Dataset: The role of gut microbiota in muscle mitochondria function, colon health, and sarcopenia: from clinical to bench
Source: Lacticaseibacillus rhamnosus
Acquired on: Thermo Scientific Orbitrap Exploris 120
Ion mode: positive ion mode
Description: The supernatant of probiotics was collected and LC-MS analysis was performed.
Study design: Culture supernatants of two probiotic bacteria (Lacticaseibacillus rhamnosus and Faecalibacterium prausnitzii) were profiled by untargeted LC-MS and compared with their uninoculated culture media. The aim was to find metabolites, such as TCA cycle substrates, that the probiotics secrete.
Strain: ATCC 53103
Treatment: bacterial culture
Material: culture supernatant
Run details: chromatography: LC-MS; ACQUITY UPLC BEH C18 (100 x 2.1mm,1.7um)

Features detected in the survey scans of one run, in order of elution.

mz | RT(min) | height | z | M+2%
593.3 | 4.19 | 4.8e5 | - | -
695.3 | 4.19 | 4.7e5 | - | -
416.2 | 4.20 | 2.8e6 | 1 | 8
367.1 | 4.20 | 2.0e6 | 1 | -
375.2 | 4.20 | 1.7e6 | 1 | -
780.4 | 4.20 | 1.4e6 | 1 | -
447.3 | 4.20 | 1.2e6 | - | -
286.2 | 4.20 | 6.5e5 | - | -
694.8 | 4.20 | 5.1e5 | 1 | -
774.4 | 4.20 | 5.0e5 | 1 | -
783.4 | 4.21 | 6.2e6 | 1 | 9
544.3 | 4.21 | 2.3e6 | - | -
392.2 | 4.21 | 2.1e6 | 1 | -
285.2 | 4.21 | 1.9e6 | - | -
408.2 | 4.21 | 1.8e6 | - | -
518.2 | 4.21 | 1.5e6 | - | -
616.3 | 4.21 | 1.2e6 | 1 | -
639.3 | 4.21 | 1.2e6 | 1 | -
641.8 | 4.21 | 1.2e6 | - | -
702.3 | 4.21 | 1.0e6 | 1 | -
809.4 | 4.21 | 9.9e5 | - | -
488.8 | 4.21 | 9.0e5 | - | -
809.9 | 4.21 | 8.5e5 | - | -
392.7 | 4.21 | 8.2e5 | - | -
657.3 | 4.21 | 5.9e5 | 1 | -
656.3 | 4.21 | 5.0e5 | - | -
364.1 | 4.22 | 3.1e6 | 1 | -
334.2 | 4.22 | 2.4e6 | - | -
290.1 | 4.22 | 2.2e6 | - | -
455.7 | 4.22 | 2.0e6 | - | -
500.3 | 4.22 | 1.9e6 | 1 | -
248.2 | 4.22 | 1.7e6 | - | -
471.3 | 4.22 | 1.4e6 | - | -
456.2 | 4.22 | 1.3e6 | - | -
500.8 | 4.22 | 1.1e6 | - | -
260.2 | 4.22 | 1.1e6 | - | -
451.7 | 4.22 | 9.9e5 | - | -
474.2 | 4.22 | 9.1e5 | 1 | -
835.4 | 4.22 | 9.0e5 | 1 | -
908.4 | 4.22 | 8.5e5 | 1 | 20
361.2 | 4.22 | 8.5e5 | - | -
334.7 | 4.22 | 7.9e5 | - | -
406.2 | 4.22 | 6.9e5 | - | -
152.1 | 4.22 | 6.4e5 | - | -
800.9 | 4.22 | 6.4e5 | - | -
593.8 | 4.22 | 5.5e5 | - | -
452.2 | 4.22 | 5.4e5 | - | -
608.3 | 4.22 | 5.1e5 | - | -
610.3 | 4.23 | 7.3e6 | 1 | 7
234.1 | 4.23 | 5.5e6 | 1 | -
387.2 | 4.23 | 1.8e6 | - | -
632.3 | 4.23 | 1.6e6 | 1 | -
788.4 | 4.23 | 1.4e6 | - | -
551.3 | 4.23 | 7.9e5 | - | -
420.7 | 4.23 | 7.7e5 | - | -
675.3 | 4.23 | 6.9e5 | 1 | -
731.3 | 4.23 | 6.6e5 | 1 | -
485.8 | 4.23 | 5.3e5 | - | -
861.4 | 4.23 | 5.3e5 | 1 | -
399.2 | 4.23 | 4.7e5 | - | -
321.2 | 4.25 | 7.6e6 | 1 | -
687.3 | 4.25 | 2.6e6 | 1 | -
321.7 | 4.25 | 2.6e6 | - | -
313.7 | 4.25 | 2.2e6 | - | -
469.2 | 4.25 | 1.1e6 | 1 | -
388.2 | 4.25 | 9.7e5 | 1 | -
71.3 | 4.25 | 9.3e5 | - | -
485.3 | 4.25 | 8.5e5 | - | -
487.3 | 4.25 | 8.5e5 | - | -
239.1 | 4.25 | 8.1e5 | - | -
573.3 | 4.25 | 7.8e5 | - | -
701.4 | 4.25 | 5.8e5 | - | -
762.3 | 4.25 | 4.8e5 | - | -
313.2 | 4.26 | 7.0e6 | 1 | -
216.1 | 4.26 | 5.7e6 | 1 | -
261.2 | 4.26 | 3.6e6 | - | -
472.2 | 4.26 | 1.1e6 | 1 | -
690.4 | 4.26 | 9.3e5 | 1 | -
614.3 | 4.26 | 6.2e5 | - | -
732.9 | 4.26 | 5.8e5 | 1 | -
417.7 | 4.26 | 5.7e5 | - | -
331.0 | 4.26 | 5.4e5 | - | -
720.3 | 4.26 | 5.2e5 | - | -
724.8 | 4.26 | 5.1e5 | - | -
458.2 | 4.26 | 5.1e5 | - | -
304.2 | 4.27 | 4.4e6 | - | -
414.2 | 4.27 | 2.1e6 | - | -
628.8 | 4.27 | 1.8e6 | 1 | -
238.0 | 4.27 | 1.5e6 | - | -
1010.4 | 4.27 | 1.4e6 | 1 | 14
629.3 | 4.27 | 1.2e6 | - | -
895.4 | 4.27 | 1.0e6 | 1 | 17
613.8 | 4.27 | 9.2e5 | 1 | -
495.3 | 4.27 | 8.1e5 | - | -
842.4 | 4.27 | 7.6e5 | - | -
511.2 | 4.27 | 6.4e5 | - | -
444.2 | 4.27 | 5.3e5 | - | -
600.3 | 4.27 | 5.0e5 | - | -
349.1 | 4.28 | 3.5e6 | - | -
867.4 | 4.28 | 2.9e6 | 1 | -
